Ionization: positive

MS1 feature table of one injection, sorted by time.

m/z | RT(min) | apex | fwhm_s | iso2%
279.857 | 17.89 | 6.6e1 | 3 | -
110.017 | 17.89 | 1.0e2 | 15 | -
201.974 | 17.89 | 7.3e1 | 3 | -
294.861 | 17.89 | 5.1e1 | 6 | -
241.883 | 17.91 | 7.1e1 | 9 | -
158.002 | 17.91 | 6.4e1 | 8 | -
110.952 | 17.91 | 5.4e1 | 8 | -
100.958 | 17.91 | 5.0e1 | 9 | -
277.859 | 17.93 | 6.4e1 | 4 | -
289.884 | 17.95 | 7.2e1 | 18 | -
142.961 | 17.95 | 1.8e2 | 46 | -
304.878 | 17.96 | 8.5e1 | 5 | -
271.885 | 17.96 | 5.7e1 | 5 | -
111.969 | 17.97 | 1.6e2 | 19 | -
247.864 | 17.97 | 6.2e1 | 4 | -
300.877 | 17.98 | 9.9e1 | 7 | -
299.879 | 17.98 | 5.3e1 | 6 | -
303.881 | 17.98 | 5.2e1 | 3 | -
112.958 | 18.00 | 1.1e2 | 18 | -
114.222 | 18.00 | 7.5e1 | 12 | -
263.864 | 18.00 | 9.2e1 | 18 | -
296.871 | 18.00 | 5.6e1 | 11 | -
294.868 | 18.01 | 6.3e1 | 4 | -
178.990 | 18.01 | 6.1e1 | 10 | -
139.963 | 18.02 | 1.5e2 | 20 | -
149.933 | 18.03 | 8.2e1 | 21 | -
128.951 | 18.04 | 1.7e2 | 43 | -
300.870 | 18.04 | 1.2e2 | 5 | -
285.887 | 18.04 | 6.7e1 | 12 | -
299.873 | 18.04 | 6.4e1 | 9 | -
297.869 | 18.04 | 5.6e1 | 5 | -
259.856 | 18.06 | 2.1e2 | 10 | -
474.689 | 18.06 | 4.9e1 | 5 | -
481.697 | 18.06 | 4.9e1 | 12 | -
248.861 | 18.07 | 6.9e1 | 10 | -
277.858 | 18.07 | 5.6e1 | 15 | -
485.722 | 18.07 | 5.2e1 | 6 | -
257.850 | 18.08 | 1.4e2 | 18 | -
159.966 | 18.08 | 1.3e2 | 56 | -
298.864 | 18.08 | 9.5e1 | 16 | -
401.740 | 18.08 | 6.5e1 | 6 | -
400.746 | 18.08 | 5.3e1 | 6 | -
259.852 | 18.09 | 2.0e2 | 13 | -
130.966 | 18.09 | 1.8e2 | 24 | -
256.851 | 18.09 | 1.3e2 | 7 | -
253.852 | 18.09 | 1.1e2 | 18 | -
297.875 | 18.09 | 5.9e1 | 11 | -
478.677 | 18.09 | 5.0e1 | 5 | -
403.749 | 18.10 | 6.9e1 | 8 | -
404.755 | 18.10 | 5.9e1 | 9 | -
405.744 | 18.10 | 5.6e1 | 7 | -
480.676 | 18.10 | 5.2e1 | 5 | -
147.934 | 18.11 | 8.3e1 | 18 | -
400.743 | 18.11 | 4.9e1 | 7 | -
156.966 | 18.11 | 7.2e1 | 4 | -
294.870 | 18.11 | 5.1e1 | 4 | -
381.831 | 18.12 | 6.4e1 | 4 | -
248.856 | 18.13 | 5.2e1 | 4 | -
480.686 | 18.13 | 5.0e1 | 4 | -
255.850 | 18.14 | 8.5e1 | 23 | -
399.741 | 18.14 | 6.4e1 | 9 | -
302.865 | 18.15 | 8.3e1 | 5 | -
388.838 | 18.15 | 6.1e1 | 8 | -
377.840 | 18.16 | 6.0e1 | 5 | -
406.751 | 18.16 | 5.1e1 | 7 | -
258.874 | 18.17 | 1.8e2 | 11 | -
443.753 | 18.17 | 4.9e1 | 6 | -
383.835 | 18.18 | 1.1e2 | 14 | -
546.642 | 18.18 | 5.0e1 | 6 | -
491.733 | 18.19 | 5.5e1 | 15 | -
403.742 | 18.21 | 6.4e1 | 3 | -
402.744 | 18.22 | 5.8e1 | 10 | -
489.737 | 18.22 | 5.4e1 | 12 | -
261.861 | 18.22 | 9.4e1 | 11 | -
294.875 | 18.22 | 4.9e1 | 7 | -
258.879 | 18.23 | 1.2e2 | 3 | -
138.975 | 18.23 | 6.7e1 | 10 | -
404.748 | 18.26 | 4.8e1 | 7 | -
259.853 | 18.27 | 1.5e2 | 15 | -
263.862 | 18.27 | 5.8e1 | 9 | -
287.886 | 18.29 | 1.6e2 | 4 | -
382.835 | 18.29 | 1.3e2 | 29 | -
380.835 | 18.30 | 1.2e2 | 47 | -
405.747 | 18.31 | 5.1e1 | 10 | -
256.851 | 18.32 | 8.4e1 | 8 | -
379.838 | 18.32 | 6.9e1 | 6 | -
376.832 | 18.32 | 5.0e1 | 5 | -
487.738 | 18.33 | 7.5e1 | 17 | -
401.738 | 18.33 | 5.3e1 | 7 | -
294.870 | 18.33 | 4.9e1 | 10 | -
385.835 | 18.33 | 8.6e1 | 29 | -
381.834 | 18.33 | 8.1e1 | 19 | -
379.834 | 18.33 | 6.2e1 | 26 | -
145.927 | 18.36 | 7.1e1 | 14 | -
493.734 | 18.36 | 4.8e1 | 4 | -
384.833 | 18.37 | 1.2e2 | 22 | -
257.851 | 18.37 | 8.1e1 | 9 | -
343.808 | 18.37 | 5.1e1 | 23 | -
487.735 | 18.38 | 6.4e1 | 7 | -
147.938 | 18.39 | 6.5e1 | 15 | -
178.990 | 18.39 | 4.8e1 | 8 | -
388.836 | 18.40 | 5.8e1 | 34 | -
341.808 | 18.40 | 5.3e1 | 15 | -
342.809 | 18.40 | 4.9e1 | 10 | -
377.835 | 18.42 | 5.6e1 | 19 | -
488.742 | 18.42 | 5.1e1 | 6 | -
384.835 | 18.43 | 1.1e2 | 15 | -
386.831 | 18.44 | 9.4e1 | 3 | -
491.737 | 18.44 | 5.9e1 | 11 | -
246.859 | 18.45 | 9.8e1 | 18 | -
490.739 | 18.45 | 5.1e1 | 19 | -
142.988 | 18.45 | 5.1e1 | 5 | -
341.809 | 18.49 | 6.2e1 | 25 | -
256.852 | 18.49 | 5.7e1 | 8 | -
300.869 | 18.49 | 5.7e1 | 4 | -
386.836 | 18.49 | 9.0e1 | 26 | -
378.835 | 18.49 | 6.2e1 | 23 | -
139.962 | 18.50 | 1.3e2 | 39 | -
383.834 | 18.50 | 1.1e2 | 26 | -
298.860 | 18.50 | 6.0e1 | 7 | -
149.933 | 18.50 | 5.5e1 | 27 | -
342.812 | 18.50 | 5.0e1 | 17 | -
259.852 | 18.52 | 9.8e1 | 13 | -
257.853 | 18.52 | 5.6e1 | 8 | -
297.079 | 18.54 | 5.2e1 | 21 | -
487.736 | 18.55 | 6.2e1 | 16 | -
491.746 | 18.56 | 6.2e1 | 9 | -
147.941 | 18.59 | 8.6e1 | 7 | -
385.837 | 18.60 | 7.2e1 | 36 | -
488.739 | 18.60 | 5.1e1 | 8 | -
378.836 | 18.60 | 5.1e1 | 8 | -
485.739 | 18.61 | 5.2e1 | 4 | -
256.851 | 18.61 | 4.8e1 | 5 | -
381.833 | 18.65 | 6.4e1 | 15 | -
297.077 | 18.65 | 5.7e1 | 12 | -
258.867 | 18.66 | 6.7e1 | 6 | -
489.739 | 18.66 | 6.2e1 | 12 | -
137.964 | 18.66 | 4.9e1 | 52 | -
382.835 | 18.68 | 9.5e1 | 16 | -
118.942 | 18.68 | 5.0e1 | 54 | -
383.840 | 18.69 | 8.9e1 | 3 | -
257.847 | 18.69 | 5.3e1 | 3 | -
281.048 | 18.69 | 5.1e1 | 12 | -
339.813 | 18.71 | 6.0e1 | 3 | -
259.856 | 18.71 | 5.3e1 | 5 | -
379.839 | 18.73 | 5.6e1 | 7 | -
383.836 | 18.76 | 8.4e1 | 7 | -
147.940 | 18.76 | 7.0e1 | 4 | -
343.808 | 18.77 | 5.5e1 | 11 | -
140.953 | 18.80 | 5.5e1 | 9 | -
116.952 | 18.80 | 4.9e1 | 3 | -
379.833 | 18.81 | 4.8e1 | 4 | -
297.079 | 18.82 | 6.8e1 | 20 | -
342.813 | 18.83 | 5.0e1 | 13 | -
487.747 | 18.84 | 5.3e1 | 9 | -
384.830 | 18.85 | 8.0e1 | 8 | -
142.990 | 18.88 | 7.3e1 | 29 | -
343.814 | 18.88 | 5.4e1 | 4 | -
339.810 | 18.89 | 5.4e1 | 9 | -
342.808 | 18.90 | 5.0e1 | 4 | -
380.836 | 18.91 | 7.0e1 | 14 | -
147.942 | 18.93 | 7.4e1 | 9 | -
489.731 | 18.93 | 5.1e1 | 8 | -
142.987 | 18.95 | 5.8e1 | 4 | -
382.834 | 18.96 | 7.1e1 | 7 | -
381.834 | 18.96 | 5.0e1 | 14 | -
383.835 | 18.99 | 6.0e1 | 9 | -
384.832 | 18.99 | 5.9e1 | 3 | -
147.941 | 19.00 | 7.5e1 | 4 | -
386.836 | 19.01 | 5.7e1 | 7 | -
281.047 | 19.01 | 4.8e1 | 6 | -
339.811 | 19.02 | 6.0e1 | 25 | -
342.806 | 19.03 | 4.8e1 | 7 | -
382.839 | 19.04 | 7.0e1 | 8 | -
297.079 | 19.04 | 7.0e1 | 7 | -
116.953 | 19.07 | 5.8e1 | 19 | -
345.813 | 19.09 | 5.0e1 | 5 | -
386.833 | 19.10 | 5.2e1 | 3 | -
281.045 | 19.11 | 5.5e1 | 4 | -
341.812 | 19.12 | 5.6e1 | 4 | -
382.834 | 19.17 | 7.2e1 | 6 | -
380.833 | 19.19 | 6.4e1 | 7 | -
342.811 | 19.19 | 5.0e1 | 4 | -
125.964 | 19.21 | 5.1e1 | 30 | -
147.941 | 19.22 | 7.3e1 | 11 | -
116.952 | 19.22 | 4.9e1 | 8 | -
386.831 | 19.25 | 5.5e1 | 6 | -
281.052 | 19.26 | 6.3e1 | 3 | -
117.958 | 19.26 | 4.8e1 | 8 | -
297.077 | 19.26 | 7.6e1 | 10 | -
142.957 | 19.30 | 4.9e1 | 5 | -
341.807 | 19.32 | 5.9e1 | 7 | -
142.989 | 19.36 | 6.8e1 | 13 | -
149.934 | 19.47 | 5.2e1 | 4 | -
